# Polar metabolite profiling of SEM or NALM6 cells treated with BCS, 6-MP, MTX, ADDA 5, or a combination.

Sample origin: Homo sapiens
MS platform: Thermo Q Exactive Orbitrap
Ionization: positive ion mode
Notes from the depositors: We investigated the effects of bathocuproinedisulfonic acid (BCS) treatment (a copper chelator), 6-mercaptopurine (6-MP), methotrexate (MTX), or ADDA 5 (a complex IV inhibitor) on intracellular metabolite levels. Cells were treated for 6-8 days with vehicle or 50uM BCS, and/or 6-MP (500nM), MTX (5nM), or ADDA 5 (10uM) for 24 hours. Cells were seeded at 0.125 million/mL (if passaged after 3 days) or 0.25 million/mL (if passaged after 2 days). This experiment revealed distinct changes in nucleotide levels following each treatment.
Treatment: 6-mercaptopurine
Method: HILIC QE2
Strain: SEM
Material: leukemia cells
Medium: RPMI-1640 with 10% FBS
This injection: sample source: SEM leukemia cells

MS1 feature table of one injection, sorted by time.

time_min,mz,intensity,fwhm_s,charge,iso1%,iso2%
9.97,264.107,1.4e5,10,-,-,-
9.97,376.087,1.2e5,9,-,-,-
9.97,252.107,1.2e5,19,-,-,-
9.99,315.079,5.9e5,13,-,-,-
9.99,279.082,4.0e5,16,-,-,-
9.99,310.112,3.6e5,19,-,-,-
9.99,140.011,2.8e5,13,-,-,-
9.99,560.078,2.7e5,12,-,-,-
9.99,272.999,2.7e5,15,-,-,-
9.99,328.124,2.2e5,15,-,-,-
9.99,382.145,2.1e5,19,-,-,-
9.99,663.453,2.0e5,34,-,-,-
9.99,195.123,1.5e5,12,-,-,-
9.99,377.165,1.4e5,20,-,-,-
9.99,304.102,1.3e5,13,-,-,-
9.99,177.033,1.3e5,10,-,-,-
9.99,444.379,9.4e4,19,-,-,-
10.02,981.141,4.0e5,15,1,73,-
10.02,398.082,3.9e5,12,-,-,-
10.02,198.076,3.9e5,20,-,-,-
10.02,355.011,2.7e5,10,-,-,-
10.02,336.140,2.6e5,13,-,-,-
10.02,441.060,2.5e5,19,-,-,-
10.02,530.055,2.5e5,18,-,-,-
10.02,256.093,2.3e5,75,-,-,-
10.02,480.080,2.0e5,19,-,-,-
10.02,430.091,1.5e5,13,-,-,-
10.02,199.144,1.4e5,10,-,-,-
10.02,351.043,1.2e5,15,-,-,-
10.02,290.240,1.1e5,15,-,-,-
10.02,258.080,1.1e5,10,-,-,-
10.02,170.081,1.0e5,10,-,-,-
10.04,214.071,9.9e5,22,1,11,-
10.04,135.102,8.8e5,533,-,-,-
10.04,197.092,4.9e5,47,-,-,-
10.04,454.118,3.0e5,26,-,-,-
10.04,234.097,2.9e5,22,-,-,-
10.04,184.092,2.8e5,7,-,-,-
10.04,184.057,2.5e5,29,-,-,-
10.04,379.059,2.4e5,28,-,-,-
10.04,420.318,2.1e5,37,-,-,-
10.04,433.091,1.9e5,18,-,-,-
10.04,357.008,1.5e5,10,-,-,-
10.04,362.032,1.4e5,15,-,-,-
10.04,191.164,1.4e5,16,-,-,-
10.04,172.072,1.2e5,12,-,-,-
10.04,125.023,1.1e5,13,-,-,-
10.04,616.171,1.1e5,9,-,-,-
10.04,228.232,1.1e5,15,-,-,-
10.04,122.060,9.5e4,12,-,-,-
10.06,216.087,9.6e5,19,-,-,-
10.06,397.069,7.2e5,18,-,-,-
10.06,413.064,7.0e5,18,-,-,-
10.06,180.066,6.7e5,19,-,-,-
10.06,448.047,6.0e5,13,-,-,-
10.06,431.075,5.1e5,16,-,-,-
10.06,602.156,4.6e5,19,-,-,-
10.06,953.153,3.2e5,10,1,45,-
10.06,195.003,2.3e5,9,-,-,-
10.06,649.094,2.1e5,9,-,-,-
10.06,188.103,2.0e5,25,-,-,-
10.06,421.335,1.5e5,28,-,-,-
10.06,404.129,1.3e5,12,-,-,-
10.06,271.103,1.2e5,13,-,-,-
10.06,234.185,9.8e4,6,-,-,-
10.09,162.055,4.1e5,26,-,-,-
10.09,277.055,2.4e5,18,-,-,-
10.09,187.024,1.9e5,12,-,-,-
10.09,307.113,1.2e5,15,-,-,-
10.09,190.108,1.2e5,13,-,-,-
10.09,134.060,1.1e5,16,-,-,-
10.11,499.063,8.5e5,18,1,23,-
10.11,292.114,5.9e5,37,-,-,-
10.11,277.150,4.4e5,12,-,-,-
10.11,489.114,4.3e5,15,-,-,-
10.11,150.055,1.8e5,47,-,-,-
10.11,256.106,1.8e5,10,-,-,-
10.11,313.066,1.2e5,6,-,-,-
10.14,203.102,2.5e5,28,-,-,-
10.14,143.034,1.9e5,18,-,-,-
10.14,287.159,1.7e5,10,-,-,-
10.14,200.184,1.4e5,20,-,-,-
10.14,455.073,1.4e5,7,-,-,-
10.16,158.154,5.8e5,139,-,-,-
10.16,215.102,5.5e5,23,-,-,-
10.16,321.054,5.5e5,12,-,-,-
10.16,72.044,5.2e5,10,-,-,-
10.16,391.134,4.0e5,28,-,-,-
10.16,280.102,2.9e5,38,-,-,-
10.16,238.092,2.9e5,37,-,-,-
10.16,178.123,1.8e5,100,-,-,-
10.16,338.091,1.4e5,13,-,-,-
10.16,184.008,1.4e5,15,-,-,-
10.16,348.092,1.4e5,18,-,-,-
10.19,205.082,9.9e5,13,-,-,-
10.19,265.103,6.9e5,48,-,-,-
10.19,83.060,5.7e5,197,-,-,-
10.19,450.018,2.6e5,26,-,-,-
10.19,127.050,2.1e5,48,-,-,-
10.19,194.066,1.8e5,68,-,-,-
